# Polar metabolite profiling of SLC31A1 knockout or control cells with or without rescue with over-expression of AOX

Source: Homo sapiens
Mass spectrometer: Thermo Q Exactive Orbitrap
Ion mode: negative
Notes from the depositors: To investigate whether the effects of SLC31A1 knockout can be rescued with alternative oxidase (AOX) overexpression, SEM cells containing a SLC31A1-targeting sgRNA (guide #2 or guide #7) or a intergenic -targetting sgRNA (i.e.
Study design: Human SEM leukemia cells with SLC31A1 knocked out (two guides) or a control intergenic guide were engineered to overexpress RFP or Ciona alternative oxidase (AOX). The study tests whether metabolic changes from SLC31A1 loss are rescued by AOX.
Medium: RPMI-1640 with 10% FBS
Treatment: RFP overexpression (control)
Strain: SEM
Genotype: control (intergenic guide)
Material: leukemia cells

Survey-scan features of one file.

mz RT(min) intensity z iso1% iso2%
258.095 6.59 3.9e5 - - -
121.030 6.59 8.5e5 - - -
123.994 6.59 2.9e5 - - -
88.107 6.59 2.1e5 - - -
378.970 6.61 2.9e5 - - -
795.942 6.62 2.8e5 - - -
94.996 6.64 3.1e5 - - -
307.130 6.64 1.8e5 - - -
584.977 6.67 4.5e5 - - -
372.957 6.67 1.5e5 - - -
395.190 6.69 3.3e5 - - -
814.922 6.69 3.4e5 - - -
270.042 6.69 1.5e5 - - -
812.925 6.72 1.5e6 - - -
759.975 6.72 6.3e5 - - -
201.026 6.72 5.1e5 - - -
217.021 6.72 3.5e5 - - -
248.974 6.72 2.9e5 - - -
396.175 6.72 1.4e5 - - -
306.844 6.72 1.3e5 - - -
395.948 6.74 1.3e6 - - -
394.881 6.74 3.5e5 - - -
396.909 6.74 2.6e5 - - -
307.128 6.74 1.4e5 - - -
106.996 6.74 3.7e5 - - -
168.984 6.74 1.9e5 - - -
335.043 6.74 1.4e5 - - -
381.049 6.74 1.1e5 - - -
142.015 6.77 4.2e5 - - -
394.748 6.77 3.8e5 - - -
108.004 6.77 3.3e5 - - -
395.049 6.79 2.7e5 - - -
324.066 6.79 1.6e5 - - -
316.040 6.79 1.5e5 - - -
337.060 6.79 1.0e5 - - -
247.063 6.79 1.4e6 - - -
335.063 6.79 1.3e6 - - -
291.053 6.79 6.7e5 - - -
363.039 6.79 6.0e5 - - -
760.970 6.79 5.9e5 1 48 -
